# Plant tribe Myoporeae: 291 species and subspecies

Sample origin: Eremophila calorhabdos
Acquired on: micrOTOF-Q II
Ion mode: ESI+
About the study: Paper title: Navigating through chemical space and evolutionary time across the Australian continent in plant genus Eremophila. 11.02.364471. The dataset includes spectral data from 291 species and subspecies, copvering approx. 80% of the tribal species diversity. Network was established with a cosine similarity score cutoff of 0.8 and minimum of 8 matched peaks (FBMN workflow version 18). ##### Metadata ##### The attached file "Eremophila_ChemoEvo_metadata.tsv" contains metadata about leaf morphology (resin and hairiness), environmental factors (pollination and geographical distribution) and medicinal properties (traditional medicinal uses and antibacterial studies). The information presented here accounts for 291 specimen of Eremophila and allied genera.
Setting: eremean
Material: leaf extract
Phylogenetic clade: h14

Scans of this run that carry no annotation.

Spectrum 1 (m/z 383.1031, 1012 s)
- 135.0446 100
- 136.0489 8
- 143.0445 1
- 149.0221 6
- 165.0553 15
- 173.0586 5
- 179.0341 10
- 201.0576 2
- 203.0726 2
- 231.0784 1
- 233.0861 4
- 247.0564 1
- 353.1027 8
- 354.1112 3

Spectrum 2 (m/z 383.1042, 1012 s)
- 135.0442 100
- 136.0487 8
- 137.0544 2
- 149.0251 6
- 165.0551 12
- 166.0556 2
- 173.0581 4
- 179.0357 10
- 201.0666 2
- 203.0690 5
- 231.0596 2
- 233.0829 2
- 353.1006 12
- 354.1001 3

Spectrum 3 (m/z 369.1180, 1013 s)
- 117.0675 3
- 129.0669 4
- 135.0443 41
- 143.0461 7
- 147.0455 3
- 149.0237 36
- 151.0747 100
- 152.0805 11
- 165.0555 9
- 173.0589 7
- 189.0545 6
- 202.0575 3
- 203.0691 7
- 339.1046 8

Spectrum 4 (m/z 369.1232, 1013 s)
- 135.0438 24
- 143.0490 5
- 149.0242 24
- 151.0386 3
- 151.0763 100
- 152.0785 8
- 165.0570 4
- 173.0609 7
- 174.0635 3
- 201.0542 7
- 203.0807 4
- 217.0607 3
- 219.0737 6
- 339.1198 4

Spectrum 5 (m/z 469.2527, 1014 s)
- 145.0309 11
- 149.0645 5
- 177.0545 100
- 178.0568 11
- 284.1537 4

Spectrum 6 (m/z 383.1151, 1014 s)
- 135.0434 100
- 135.1037 2
- 136.0484 7
- 149.0249 7
- 165.0565 15
- 167.0668 3
- 173.0693 4
- 179.0371 10
- 201.0576 2
- 203.0724 5
- 231.0583 4
- 353.1004 11
- 354.1086 3
- 383.1201 7

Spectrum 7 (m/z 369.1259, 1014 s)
- 107.0486 1
- 135.0459 16
- 136.0472 2
- 143.0497 5
- 149.0229 29
- 151.0762 100
- 152.0796 12
- 165.0538 5
- 173.0608 7
- 189.0510 2
- 201.0555 5
- 203.0740 4
- 339.1192 7
- 340.1250 3

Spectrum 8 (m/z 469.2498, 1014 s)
- 145.0351 4
- 177.0560 100
- 178.0642 12

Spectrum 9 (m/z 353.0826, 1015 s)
- 117.0713 2
- 135.0448 100
- 136.0484 11
- 137.0520 2
- 143.0513 2
- 149.0232 19
- 150.0256 3
- 173.0609 6
- 177.0495 2
- 201.0527 3
- 203.0698 3
- 203.1069 2
- 323.0895 9
- 324.0929 2

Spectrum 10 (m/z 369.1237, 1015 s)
- 135.0453 12
- 143.0488 2
- 149.0231 16
- 150.0256 1
- 151.0753 100
- 152.0790 10
- 165.0548 2
- 173.0591 6
- 201.0570 5
- 202.0620 1
- 203.0719 3
- 339.1245 6
- 340.1292 3
- 369.1249 3

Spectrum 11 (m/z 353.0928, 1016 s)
- 89.0339 1
- 135.0438 100
- 136.0475 11
- 149.0232 13
- 150.0449 1
- 151.0307 1
- 163.0318 1
- 173.0583 3
- 187.0540 1
- 203.0752 5
- 293.0624 2
- 317.0803 2
- 323.0865 9
- 324.1007 2

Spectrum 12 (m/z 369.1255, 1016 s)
- 135.0441 14
- 143.0507 4
- 149.0241 12
- 151.0756 100
- 152.0786 11
- 153.0788 1
- 165.0550 2
- 173.0630 4
- 201.0534 5
- 202.0562 2
- 203.0724 3
- 339.1272 5
- 340.1215 2
- 369.1307 3

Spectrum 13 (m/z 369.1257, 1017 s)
- 135.0456 11
- 136.0509 2
- 143.0493 3
- 149.0237 17
- 150.0342 2
- 151.0757 100
- 152.0798 11
- 165.0588 3
- 173.0600 6
- 174.0634 2
- 201.0514 4
- 203.0739 4
- 339.1213 5
- 340.1281 2

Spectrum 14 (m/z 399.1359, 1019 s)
- 135.0444 38
- 136.0490 5
- 143.0478 14
- 149.0258 29
- 151.0768 12
- 173.0590 16
- 181.0869 100
- 182.0882 11
- 195.0646 16
- 201.0557 38
- 202.0628 6
- 203.0685 6
- 369.1256 10
- 370.1308 5

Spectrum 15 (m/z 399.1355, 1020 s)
- 135.0437 30
- 143.0508 14
- 149.0233 22
- 151.0773 7
- 173.0590 24
- 181.0861 100
- 182.0872 10
- 195.0674 14
- 201.0552 27
- 202.0560 3
- 203.0723 5
- 369.1377 9
- 370.1315 4
- 399.1384 7

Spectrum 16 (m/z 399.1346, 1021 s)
- 135.0451 30
- 136.0452 3
- 143.0494 16
- 149.0236 19
- 151.0750 7
- 173.0593 21
- 181.0858 100
- 182.0910 11
- 195.0680 6
- 201.0548 29
- 202.0556 5
- 203.0741 4
- 338.1074 6
- 369.1328 12

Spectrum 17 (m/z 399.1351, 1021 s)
- 135.0441 18
- 143.0505 15
- 149.0240 20
- 151.0747 5
- 173.0600 18
- 181.0862 100
- 182.0911 7
- 195.0671 8
- 201.0545 29
- 202.0568 3
- 203.0683 6
- 369.1329 12
- 370.1389 3
- 399.1406 6

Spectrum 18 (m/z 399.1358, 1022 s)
- 115.0575 3
- 135.0447 17
- 143.0491 17
- 149.0236 25
- 165.0521 2
- 173.0586 20
- 181.0863 100
- 182.0874 14
- 195.0640 10
- 201.0545 35
- 202.0594 4
- 203.0736 5
- 338.1209 3
- 369.1329 10

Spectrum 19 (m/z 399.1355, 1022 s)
- 135.0441 20
- 143.0500 14
- 149.0243 19
- 173.0599 19
- 174.0614 3
- 181.0868 100
- 182.0900 10
- 195.0651 5
- 201.0553 26
- 202.0595 4
- 203.0704 6
- 338.1159 3
- 369.1339 7
- 370.1428 4

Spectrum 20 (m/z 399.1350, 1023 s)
- 135.0448 18
- 143.0478 20
- 149.0226 24
- 150.0286 3
- 151.0728 3
- 173.0597 21
- 181.0862 100
- 182.0905 9
- 195.0649 5
- 201.0544 29
- 202.0580 5
- 203.0687 6
- 338.1141 4
- 369.1359 11

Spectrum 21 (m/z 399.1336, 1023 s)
- 135.0447 19
- 143.0484 18
- 149.0238 21
- 173.0603 18
- 174.0626 4
- 181.0857 100
- 182.0886 9
- 195.0672 5
- 201.0539 26
- 202.0584 4
- 203.0678 9
- 257.1200 3
- 338.1147 3
- 369.1322 7

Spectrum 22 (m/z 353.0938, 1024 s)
- 117.0699 1
- 135.0444 100
- 135.1111 2
- 136.0486 11
- 143.0494 2
- 149.0237 15
- 173.0614 2
- 201.0535 2
- 203.0704 4
- 323.0896 8
- 324.0998 1

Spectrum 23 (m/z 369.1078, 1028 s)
- 135.0432 14
- 143.0488 4
- 149.0235 13
- 151.0759 100
- 152.0794 11
- 165.0540 7
- 166.0536 2
- 173.0593 4
- 201.0563 4
- 203.0739 4
- 339.1168 4
- 369.1106 1

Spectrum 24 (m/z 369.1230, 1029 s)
- 107.0521 3
- 135.0458 16
- 136.0488 2
- 143.0486 5
- 149.0233 13
- 151.0747 100
- 152.0787 9
- 165.0580 4
- 173.0592 8
- 179.0799 2
- 201.0516 7
- 203.0724 4
- 339.1243 6
- 340.1313 4

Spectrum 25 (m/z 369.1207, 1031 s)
- 108.0524 3
- 135.0452 28
- 143.0494 5
- 149.0222 18
- 151.0291 3
- 151.0759 100
- 152.0810 10
- 165.0533 14
- 173.0625 6
- 201.0557 9
- 203.0739 4
- 321.1110 3
- 339.1228 10
- 340.1224 4

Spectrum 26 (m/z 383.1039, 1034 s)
- 86.9665 3
- 135.0453 100
- 136.0480 11
- 137.0641 6
- 149.0233 7
- 165.0534 15
- 179.0322 18
- 180.0373 3
- 201.0504 4
- 203.0720 7
- 353.1043 5

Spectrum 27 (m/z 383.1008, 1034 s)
- 135.0460 100
- 136.0562 9
- 149.0228 18
- 165.0538 14
- 166.0611 5
- 179.0319 14
- 201.1768 4
- 203.0767 6
- 233.0855 4
- 353.1029 11
- 354.0856 4
- 383.1018 12

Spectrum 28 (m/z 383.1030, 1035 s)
- 135.0442 100
- 136.0473 13
- 145.0643 3
- 149.0207 6
- 161.0622 3
- 165.0553 12
- 167.0647 3
- 173.0667 4
- 179.0326 5
- 180.0430 3
- 203.0756 5
- 233.0852 4
- 265.0878 3
- 353.1033 11

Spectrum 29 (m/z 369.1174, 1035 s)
- 135.0464 24
- 136.0484 5
- 143.0499 4
- 144.0455 3
- 149.0244 17
- 151.0756 100
- 152.0782 12
- 165.0553 17
- 173.0628 5
- 201.0568 5
- 204.0741 3
- 219.0570 3
- 219.0992 3
- 339.1261 7

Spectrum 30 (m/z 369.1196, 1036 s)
- 135.0436 28
- 136.0467 4
- 143.0478 4
- 149.0234 17
- 150.0279 3
- 151.0755 100
- 152.0825 9
- 165.0539 16
- 173.0589 4
- 201.0540 5
- 202.0583 2
- 203.0728 4
- 333.1064 3
- 339.1270 7

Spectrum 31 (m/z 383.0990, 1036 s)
- 93.0697 4
- 135.0432 100
- 136.0447 15
- 149.0274 10
- 165.0555 16
- 179.0384 9
- 231.0655 5
- 233.0821 10
- 247.0840 4
- 323.0832 4
- 353.0950 10
- 354.1099 4

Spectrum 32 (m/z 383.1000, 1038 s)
- 135.0439 100
- 136.0518 8
- 149.0245 12
- 165.0559 11
- 173.0611 3
- 179.0366 8
- 180.0375 3
- 203.0701 3
- 203.1100 3
- 233.0765 3
- 293.0778 2
- 347.0763 3
- 353.1059 8
- 354.0988 4

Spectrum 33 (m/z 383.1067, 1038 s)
- 135.0449 100
- 136.0504 11
- 149.0214 13
- 149.0485 3
- 165.0544 17
- 173.0632 3
- 179.0344 12
- 203.0750 6
- 231.0679 3
- 233.0843 3
- 347.0802 3
- 353.1101 5
- 354.1121 3
- 383.1112 6

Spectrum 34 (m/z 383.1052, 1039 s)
- 135.0451 100
- 136.0468 10
- 137.0500 2
- 149.0244 7
- 165.0544 15
- 173.0654 2
- 179.0329 13
- 201.0648 3
- 203.0711 2
- 231.0824 2
- 233.0764 3
- 353.1013 10
- 354.1263 2
- 383.1091 6

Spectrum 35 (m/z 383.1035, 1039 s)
- 135.0448 100
- 136.0502 14
- 149.0258 5
- 165.0526 12
- 166.0582 2
- 173.0603 3
- 179.0327 16
- 203.0761 2
- 231.0651 4
- 231.0991 2
- 233.0771 3
- 353.1025 10
- 354.1050 2
- 355.1098 1

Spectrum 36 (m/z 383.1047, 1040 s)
- 77.0377 1
- 135.0448 100
- 136.0487 9
- 149.0230 7
- 165.0548 12
- 166.0576 1
- 173.0618 3
- 179.0344 11
- 180.0365 2
- 203.0720 3
- 231.0689 2
- 233.0767 3
- 353.1012 10
- 354.1117 3

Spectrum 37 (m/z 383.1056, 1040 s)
- 135.0446 100
- 136.0484 9
- 149.0226 4
- 151.0665 1
- 165.0536 12
- 173.0599 3
- 179.0335 13
- 201.0513 2
- 203.0724 4
- 204.0677 1
- 231.0676 2
- 233.0802 5
- 353.1025 12
- 354.1075 2

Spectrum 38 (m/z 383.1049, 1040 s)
- 135.0445 100
- 136.0491 7
- 143.0468 1
- 149.0230 4
- 165.0548 12
- 173.0606 3
- 179.0359 10
- 180.0364 2
- 201.0531 2
- 203.0706 3
- 231.0645 2
- 233.0839 3
- 353.1050 9
- 354.1006 3

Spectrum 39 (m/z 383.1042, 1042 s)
- 135.0443 100
- 136.0490 6
- 149.0242 4
- 165.0531 10
- 173.0587 2
- 179.0318 11
- 180.0352 1
- 201.0511 2
- 203.0714 4
- 231.0676 2
- 233.0785 2
- 353.0996 11
- 354.1028 2

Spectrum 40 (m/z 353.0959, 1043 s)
- 77.0390 3
- 117.0733 2
- 135.0445 100
- 135.0979 1
- 136.0488 10
- 137.0507 2
- 143.0487 2
- 149.0236 18
- 150.0292 1
- 173.0611 3
- 201.0531 3
- 203.0672 3
- 323.0940 5
- 324.0969 2

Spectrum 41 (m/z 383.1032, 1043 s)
- 135.0443 100
- 136.0477 11
- 149.0220 3
- 165.0548 12
- 173.0592 2
- 179.0352 12
- 201.0545 2
- 203.0703 5
- 204.0726 1
- 231.0694 2
- 233.0822 3
- 353.1043 10
- 354.1052 3
- 383.1078 7

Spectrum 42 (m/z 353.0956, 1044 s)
- 117.0744 1
- 135.0443 100
- 136.0477 10
- 143.0478 3
- 149.0231 19
- 150.0239 2
- 173.0604 4
- 201.0612 3
- 203.0693 4
- 317.0626 1
- 323.0962 6
- 324.0966 1

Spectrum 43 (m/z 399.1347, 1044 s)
- 135.0437 27
- 143.0490 20
- 149.0231 17
- 151.0750 7
- 165.0592 6
- 173.0616 17
- 174.0624 5
- 179.0333 7
- 181.0856 100
- 182.0871 8
- 195.0632 6
- 201.0551 24
- 203.0715 5
- 369.1291 9

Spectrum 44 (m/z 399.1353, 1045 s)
- 135.0435 22
- 136.0475 6
- 143.0477 18
- 149.0220 23
- 150.0210 8
- 151.0762 22
- 173.0600 21
- 181.0858 100
- 182.0908 11
- 195.0630 15
- 201.0559 40
- 203.0641 9
- 369.1362 17
- 370.1418 7

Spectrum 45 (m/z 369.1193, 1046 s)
- 90.0478 3
- 105.0456 3
- 124.1342 3
- 135.0434 17
- 149.0235 19
- 150.0292 4
- 151.0748 100
- 152.0776 18
- 165.0506 6
- 173.0619 8
- 177.0681 3
- 201.0532 8
- 203.0727 6
- 339.1280 6

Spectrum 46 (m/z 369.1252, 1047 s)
- 135.0441 23
- 143.0476 3
- 149.0224 21
- 151.0756 100
- 152.0779 13
- 159.0450 3
- 161.0822 3
- 165.0539 9
- 173.0638 7
- 174.0664 3
- 201.0604 4
- 203.0686 3
- 203.1129 3
- 339.1231 10

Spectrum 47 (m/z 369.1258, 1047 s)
- 135.0444 30
- 136.0531 4
- 143.0519 6
- 149.0230 31
- 150.0309 4
- 151.0754 100
- 152.0779 12
- 165.0535 9
- 173.0639 8
- 201.0503 10
- 203.0763 5
- 308.0981 4
- 339.1272 13
- 369.1229 7

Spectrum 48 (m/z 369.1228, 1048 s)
- 107.0516 5
- 135.0441 19
- 143.0460 4
- 149.0239 27
- 151.0757 100
- 152.0806 15
- 165.0545 5
- 166.0638 3
- 173.0616 9
- 174.0691 3
- 201.0543 5
- 203.0697 5
- 339.1266 9
- 340.1174 4

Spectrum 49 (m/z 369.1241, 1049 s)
- 135.0438 34
- 136.0493 3
- 143.0518 4
- 149.0240 20
- 151.0355 5
- 151.0760 100
- 152.0794 18
- 165.0520 6
- 173.0630 10
- 201.0536 18
- 203.0697 6
- 203.1179 4
- 219.0539 3
- 339.1222 11

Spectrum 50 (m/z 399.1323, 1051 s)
- 135.0446 22
- 143.0500 15
- 149.0252 18
- 151.0743 20
- 165.0558 12
- 173.0607 23
- 179.0406 6
- 181.0843 100
- 182.0898 11
- 195.0690 9
- 201.0542 30
- 203.0798 6
- 249.0989 5
- 369.1311 14

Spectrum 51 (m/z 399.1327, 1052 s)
- 135.0453 24
- 143.0517 20
- 149.0237 16
- 151.0797 8
- 173.0600 43
- 179.0268 6
- 179.0506 7
- 181.0868 100
- 182.0901 8
- 195.0679 10
- 201.0545 47
- 203.0733 6
- 369.1370 10
- 370.1736 8

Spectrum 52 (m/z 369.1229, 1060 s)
- 135.0453 16
- 136.0498 3
- 143.0529 5
- 149.0263 21
- 151.0749 100
- 152.0780 14
- 157.0664 5
- 165.0551 9
- 173.0599 5
- 174.0598 3
- 201.0615 8
- 203.0698 5
- 339.1181 6
- 340.1233 5

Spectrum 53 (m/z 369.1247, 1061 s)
- 135.0447 19
- 143.0497 3
- 149.0241 21
- 151.0757 100
- 152.0793 11
- 157.0781 2
- 165.0617 5
- 173.0603 5
- 175.0957 2
- 201.0554 6
- 203.0704 4
- 311.1196 3
- 339.1303 5
- 369.1280 6

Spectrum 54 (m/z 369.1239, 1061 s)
- 78.0521 2
- 135.0438 12
- 136.0480 3
- 143.0512 3
- 144.0594 2
- 149.0257 10
- 151.0754 100
- 152.0828 6
- 165.0543 7
- 173.0634 6
- 201.0569 3
- 203.0668 4
- 339.1303 5
- 340.1340 2

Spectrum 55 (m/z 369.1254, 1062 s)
- 107.0497 2
- 135.0439 18
- 143.0493 8
- 149.0229 13
- 151.0755 100
- 152.0808 8
- 153.0778 3
- 157.0646 3
- 165.0537 6
- 173.0573 8
- 201.0544 7
- 203.0705 3
- 339.1239 9
- 340.1238 3

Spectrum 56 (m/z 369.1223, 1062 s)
- 81.0663 2
- 135.0444 24
- 136.0459 2
- 143.0492 8
- 149.0279 12
- 151.0757 100
- 152.0811 9
- 165.0529 12
- 173.0612 4
- 177.0123 2
- 201.0564 8
- 203.0658 6
- 339.1189 10
- 340.0984 2

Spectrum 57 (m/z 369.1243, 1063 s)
- 93.0614 2
- 135.0455 23
- 136.0462 3
- 143.0477 6
- 149.0245 12
- 151.0379 3
- 151.0751 100
- 152.0800 8
- 165.0565 8
- 173.0608 7
- 201.0551 8
- 203.0748 6
- 219.1063 3
- 339.1190 9

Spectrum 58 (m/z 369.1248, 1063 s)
- 135.0439 30
- 136.0463 6
- 143.0491 6
- 149.0246 15
- 151.0760 100
- 152.0779 11
- 165.0561 16
- 166.0577 3
- 173.0592 9
- 201.0569 4
- 203.0707 3
- 219.0857 3
- 339.1213 11
- 340.1386 3

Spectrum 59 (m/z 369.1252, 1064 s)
- 135.0451 29
- 136.0497 4
- 144.0580 4
- 149.0243 18
- 151.0757 100
- 152.0774 7
- 165.0549 26
- 173.0582 7
- 177.0197 3
- 201.0486 4
- 339.1282 6
- 340.1181 4
- 351.0979 3
- 369.1266 3

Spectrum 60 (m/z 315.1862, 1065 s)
- 67.0555 12
- 81.0719 6
- 109.1007 100
- 110.1065 7
- 169.0926 4
- 179.0886 4
- 189.0856 4
- 207.1010 20
- 208.1267 4
- 231.0951 8

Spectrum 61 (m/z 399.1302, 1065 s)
- 123.0532 7
- 135.0444 41
- 136.0499 7
- 143.0513 12
- 149.0218 34
- 152.0796 7
- 173.0561 15
- 181.0860 100
- 182.0921 18
- 195.0695 28
- 201.0618 21
- 203.0607 7
- 338.1075 8
- 369.1282 20

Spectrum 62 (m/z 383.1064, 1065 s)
- 135.0443 100
- 136.0500 5
- 149.0261 12
- 165.0530 17
- 173.0635 5
- 179.0339 12
- 233.0801 8
- 353.0978 9
- 354.0960 6
- 365.0781 4

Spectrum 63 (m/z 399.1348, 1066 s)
- 135.0434 37
- 136.0473 7
- 143.0504 10
- 149.0246 18
- 173.0597 20
- 174.0604 9
- 181.0858 100
- 182.0894 10
- 195.0643 8
- 201.0555 31
- 202.0577 8
- 203.0665 10
- 369.1308 7
- 399.1379 8

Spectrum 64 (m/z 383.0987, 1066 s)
- 121.0269 5
- 135.0444 100
- 136.0491 9
- 137.0499 4
- 149.0248 14
- 161.0576 4
- 165.0544 32
- 166.0501 5
- 179.0394 17
- 180.0360 5
- 201.0525 4
- 231.0675 4
- 353.1006 10

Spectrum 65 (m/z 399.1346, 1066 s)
- 135.0453 16
- 143.0504 11
- 149.0241 27
- 150.0270 3
- 151.0736 3
- 173.0626 9
- 181.0862 100
- 182.0914 12
- 195.0653 9
- 201.0536 27
- 202.0569 4
- 203.0686 5
- 338.1135 4
- 369.1326 9

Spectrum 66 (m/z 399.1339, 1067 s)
- 135.0431 20
- 143.0482 15
- 149.0246 17
- 149.0874 2
- 150.0258 3
- 173.0603 20
- 181.0871 100
- 182.0867 14
- 195.0701 4
- 201.0571 19
- 202.0588 4
- 203.0734 7
- 338.1308 5
- 369.1352 12

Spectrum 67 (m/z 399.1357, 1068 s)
- 135.0448 16
- 136.0455 4
- 143.0473 16
- 149.0237 18
- 173.0599 10
- 173.1330 3
- 181.0854 100
- 182.0932 10
- 195.0636 6
- 201.0536 33
- 202.0556 4
- 203.0676 5
- 338.1202 3
- 369.1311 7

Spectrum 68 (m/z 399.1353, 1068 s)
- 135.0437 17
- 143.0459 19
- 149.0258 11
- 173.0596 16
- 181.0844 100
- 182.0928 9
- 195.0633 8
- 201.0538 23
- 202.0597 2
- 203.0702 10
- 338.1138 6
- 369.1276 6
- 370.1539 3
- 399.1347 5

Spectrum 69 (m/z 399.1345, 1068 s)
- 115.0546 3
- 135.0453 23
- 136.0549 5
- 143.0509 17
- 149.0245 20
- 173.0600 19
- 181.0859 100
- 182.0876 13
- 195.0672 4
- 201.0539 34
- 202.0558 3
- 203.0663 5
- 338.1134 3
- 369.1310 12

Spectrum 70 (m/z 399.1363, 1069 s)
- 135.0431 18
- 143.0520 16
- 149.0236 22
- 150.0317 3
- 173.0600 18
- 174.0691 4
- 181.0867 100
- 181.1860 4
- 182.0898 15
- 195.0679 5
- 201.0535 33
- 202.0570 3
- 203.0671 7
- 369.1337 8

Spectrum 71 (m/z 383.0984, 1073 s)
- 135.0440 100
- 136.0476 6
- 149.0241 12
- 165.0562 25
- 168.0660 5
- 179.0337 12
- 201.0549 5
- 203.0712 5
- 237.0787 5
- 249.1557 4
- 353.1050 9
- 354.0827 5

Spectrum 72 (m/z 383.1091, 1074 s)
- 105.0340 5
- 135.0456 100
- 136.0519 7
- 149.0233 16
- 149.0576 6
- 165.0563 23
- 179.0302 17
- 201.0510 5
- 353.1028 16
- 383.1107 11

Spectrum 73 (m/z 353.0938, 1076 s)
- 77.0369 2
- 135.0440 100
- 136.0493 11
- 137.0487 2
- 143.0501 1
- 149.0258 21
- 150.0318 2
- 173.0594 3
- 203.0666 3
- 323.0907 6
- 324.0916 1

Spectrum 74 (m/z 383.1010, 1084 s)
- 135.0444 100
- 136.0515 8
- 137.0603 5
- 143.0459 4
- 149.0227 12
- 165.0542 37
- 166.0642 5
- 179.0382 11
- 203.0669 5
- 233.0822 4
- 335.1048 5
- 353.0989 10

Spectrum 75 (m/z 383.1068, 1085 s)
- 135.0456 100
- 136.0494 8
- 149.0231 6
- 165.0562 13
- 166.0634 5
- 167.0654 3
- 173.0620 5
- 179.0316 14
- 202.0761 3
- 203.0762 5
- 231.0793 3
- 233.0761 3
- 234.0910 3
- 353.1023 8

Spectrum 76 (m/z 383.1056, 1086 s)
- 135.0445 100
- 136.0504 8
- 149.0246 6
- 165.0569 14
- 166.0550 3
- 171.0446 5
- 179.0338 11
- 203.0689 4
- 233.0796 3
- 353.1006 6
- 354.1064 5
- 383.1108 6

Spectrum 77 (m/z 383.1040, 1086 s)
- 135.0438 100
- 136.0477 8
- 145.0635 2
- 149.0235 11
- 149.0595 2
- 165.0565 14
- 173.0522 4
- 179.0346 8
- 180.0425 3
- 203.0737 5
- 353.0987 8

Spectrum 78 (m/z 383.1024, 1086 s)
- 67.0897 4
- 135.0447 100
- 136.0462 8
- 149.0241 8
- 165.0554 12
- 173.0602 3
- 179.0376 13
- 203.0685 5
- 231.0650 5
- 233.0696 3
- 295.1283 2
- 347.1150 3
- 353.1002 16

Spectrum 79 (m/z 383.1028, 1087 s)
- 135.0460 100
- 136.0487 10
- 149.0270 8
- 165.0608 17
- 167.0665 3
- 173.0648 2
- 179.0312 17
- 201.0533 3
- 203.0682 7
- 225.1558 3
- 231.0610 5
- 233.0829 5
- 353.1039 9
- 353.1829 4

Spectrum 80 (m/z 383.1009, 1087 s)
- 135.0438 100
- 135.1264 2
- 136.0472 12
- 137.0411 2
- 149.0231 3
- 165.0533 14
- 173.0612 4
- 179.0332 12
- 201.0562 2
- 203.0672 6
- 233.0819 3
- 277.1121 2
- 353.0980 8
- 354.1224 2

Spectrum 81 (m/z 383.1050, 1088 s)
- 135.0432 100
- 135.1026 3
- 136.0482 9
- 143.0435 2
- 149.0234 7
- 165.0554 9
- 166.1061 3
- 173.0621 3
- 179.0335 16
- 201.0514 3
- 203.0690 7
- 231.0582 6
- 353.1003 12
- 354.1281 3

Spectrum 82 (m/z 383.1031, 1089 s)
- 135.0451 100
- 136.0468 12
- 149.0211 4
- 165.0557 13
- 171.0454 2
- 173.0602 6
- 179.0358 16
- 180.0352 4
- 203.0733 6
- 233.0821 3
- 353.1033 16
- 354.1179 3

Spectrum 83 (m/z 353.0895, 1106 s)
- 77.0391 2
- 121.0264 1
- 135.0448 100
- 136.0471 10
- 137.0597 1
- 149.0248 18
- 150.0300 1
- 173.0592 3
- 201.0547 2
- 203.0698 4
- 323.0935 5

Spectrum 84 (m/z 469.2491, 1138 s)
- 134.0327 4
- 145.0267 17
- 177.0559 100
- 178.0576 15

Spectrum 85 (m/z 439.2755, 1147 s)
- 69.0678 12
- 81.0698 21
- 95.0877 22
- 119.0888 15
- 121.1017 22
- 133.0967 11
- 135.1152 16
- 137.0605 30
- 177.0554 100
- 178.0626 12
- 195.0659 20
- 201.1713 15
- 411.2895 38
- 412.3149 12

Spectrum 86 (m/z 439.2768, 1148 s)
- 81.0682 9
- 93.0722 9
- 137.0618 22
- 145.1010 10
- 161.1336 9
- 177.0569 100
- 178.0562 17
- 195.0687 14
- 241.1182 10
- 255.1412 13
- 315.2327 9
- 393.2740 12
- 411.2898 41
- 421.2951 11

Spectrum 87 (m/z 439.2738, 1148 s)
- 81.0697 14
- 133.0995 13
- 135.1194 13
- 137.0603 14
- 149.1328 14
- 173.1291 14
- 177.0546 100
- 178.0582 15
- 195.0632 19
- 209.1031 11
- 245.2253 14
- 267.1314 12
- 411.2921 40
- 412.3047 16

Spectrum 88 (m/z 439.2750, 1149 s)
- 81.0717 15
- 95.0825 16
- 121.1034 10
- 137.0602 19
- 145.0282 19
- 149.1310 19
- 177.0550 100
- 178.0550 18
- 245.2248 16
- 255.1417 11
- 295.1774 11
- 393.2828 21
- 411.2983 46
- 412.2857 20

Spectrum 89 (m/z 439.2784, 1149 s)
- 67.0539 15
- 81.0723 12
- 91.0544 11
- 95.0854 10
- 105.0682 10
- 119.0867 12
- 135.1192 10
- 137.0586 18
- 177.0552 100
- 178.0572 14
- 257.1172 9
- 315.2273 11
- 411.2895 32
- 412.2971 11

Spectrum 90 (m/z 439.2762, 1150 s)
- 81.0656 8
- 95.0850 10
- 135.1116 9
- 137.0574 22
- 145.0262 15
- 147.1161 9
- 161.1357 9
- 177.0543 100
- 178.0613 12
- 255.1342 12
- 267.1523 9
- 281.1486 11
- 411.2852 25
- 412.2872 14

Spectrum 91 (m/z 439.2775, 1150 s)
- 93.0684 24
- 95.0858 29
- 105.0703 15
- 107.0898 14
- 137.0605 21
- 145.0292 16
- 161.1336 17
- 177.0566 100
- 253.1270 17
- 255.1422 15
- 269.1528 13
- 411.2830 51
- 411.3542 16
- 412.2881 13
